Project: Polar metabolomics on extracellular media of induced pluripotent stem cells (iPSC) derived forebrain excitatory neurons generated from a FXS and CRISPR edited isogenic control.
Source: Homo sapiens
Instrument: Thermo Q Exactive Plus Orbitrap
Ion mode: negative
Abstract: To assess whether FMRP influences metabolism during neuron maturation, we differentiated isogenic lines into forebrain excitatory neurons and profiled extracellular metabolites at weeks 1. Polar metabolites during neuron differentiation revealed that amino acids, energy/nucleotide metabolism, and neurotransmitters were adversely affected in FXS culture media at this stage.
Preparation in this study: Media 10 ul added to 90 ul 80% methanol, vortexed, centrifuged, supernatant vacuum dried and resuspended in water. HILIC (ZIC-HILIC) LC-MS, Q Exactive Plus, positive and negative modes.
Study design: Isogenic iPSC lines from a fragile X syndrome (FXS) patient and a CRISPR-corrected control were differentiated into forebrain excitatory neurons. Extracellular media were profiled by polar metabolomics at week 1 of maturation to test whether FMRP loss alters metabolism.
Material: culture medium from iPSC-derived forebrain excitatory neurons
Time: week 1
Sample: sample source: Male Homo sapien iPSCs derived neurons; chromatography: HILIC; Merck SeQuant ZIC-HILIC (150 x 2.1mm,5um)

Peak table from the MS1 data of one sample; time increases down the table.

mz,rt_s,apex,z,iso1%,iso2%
221.154,407,9.8e4,1,7,-
176.057,407,9.6e4,-,-,-
177.041,407,9.4e4,-,-,-
215.093,407,9.1e4,-,-,-
151.062,407,9.0e4,-,-,-
76.003,407,7.9e4,-,-,-
201.089,407,7.8e4,-,-,-
135.019,407,7.6e4,-,-,-
170.046,407,7.5e4,-,-,-
104.024,407,6.2e4,-,-,-
121.059,407,5.5e4,-,-,-
215.056,407,5.5e4,-,-,-
333.077,407,4.5e4,-,-,-
96.044,407,4.3e4,-,-,-
236.024,407,4.1e4,-,-,-
221.104,407,3.8e4,-,-,-
136.039,407,3.6e4,-,-,-
404.105,407,3.6e4,-,-,-
270.111,407,3.5e4,-,-,-
271.131,407,3.5e4,-,-,-
256.121,407,3.3e4,-,-,-
285.077,407,3.3e4,-,-,-
233.104,407,3.1e4,-,-,-
241.120,407,3.1e4,-,-,-
254.116,407,3.1e4,-,-,-
223.039,408,5.1e4,-,-,-
339.094,408,4.6e4,-,-,-
267.066,409,2.2e5,-,-,-
317.112,409,8.0e4,1,12,-
94.037,409,5.5e4,-,-,-
258.099,409,5.2e4,-,-,-
308.013,409,5.0e4,-,-,-
239.069,409,5.0e4,-,-,-
403.173,409,3.7e4,-,-,-
294.135,409,3.6e4,-,-,-
253.121,409,3.4e4,-,-,-
427.087,409,3.2e4,1,21,-
391.155,410,1.8e5,-,-,-
203.013,410,1.0e5,-,-,-
120.995,410,8.1e4,-,-,-
258.921,410,3.1e4,-,-,-
508.164,411,3.8e4,1,34,-
522.183,411,3.0e4,1,27,-
265.044,412,2.7e5,1,9,-
405.105,412,1.3e5,-,-,-
354.032,412,1.3e5,1,19,-
140.071,412,1.1e5,-,-,-
138.022,412,9.0e4,-,-,-
103.998,412,8.7e4,-,-,-
99.007,412,6.9e4,-,-,-
294.179,412,5.8e4,-,-,-
586.180,412,5.0e4,1,28,-
199.091,412,4.5e4,-,-,-
220.101,412,4.4e4,-,-,-
97.162,412,4.4e4,-,-,-
132.090,412,4.3e4,-,-,-
399.098,412,4.0e4,-,-,-
594.211,412,3.6e4,-,-,-
253.050,412,3.5e4,-,-,-
373.070,412,3.3e4,-,-,-
119.072,413,1.5e5,-,-,-
163.039,413,1.5e5,-,-,-
117.019,413,7.2e4,-,-,-
166.017,413,5.1e4,-,-,-
392.159,413,4.2e4,-,-,-
220.146,413,2.9e4,-,-,-
135.050,413,2.9e4,-,-,-
119.049,414,7.5e4,-,-,-
622.212,414,7.1e4,-,-,-
389.143,414,5.5e4,-,-,-
406.108,414,3.9e4,-,-,-
440.148,414,3.6e4,-,-,-
169.051,416,1.1e5,-,-,-
94.003,416,9.1e4,-,-,-
176.057,416,7.6e4,-,-,-
390.064,416,7.1e4,-,-,-
185.046,416,6.9e4,-,-,-
132.039,416,6.8e4,-,-,-
117.044,416,6.4e4,-,-,-
251.106,416,6.3e4,-,-,-
149.054,416,6.3e4,-,-,-
172.051,416,6.1e4,-,-,-
220.083,416,5.7e4,-,-,-
316.024,416,5.7e4,-,-,-
146.046,416,5.5e4,-,-,-
218.068,416,5.3e4,-,-,-
229.072,416,5.3e4,-,-,-
119.043,416,5.1e4,-,-,-
108.044,416,4.9e4,-,-,-
123.030,416,4.6e4,-,-,-
95.060,416,4.5e4,-,-,-
231.100,416,4.2e4,-,-,-
250.085,416,3.9e4,-,-,-
195.067,416,3.5e4,-,-,-
305.127,416,3.0e4,-,-,-
476.180,416,3.7e4,1,19,-
454.198,416,3.4e4,-,-,-
172.108,417,2.0e5,-,-,-
117.019,417,1.3e5,-,-,-
213.078,417,1.0e5,-,-,-
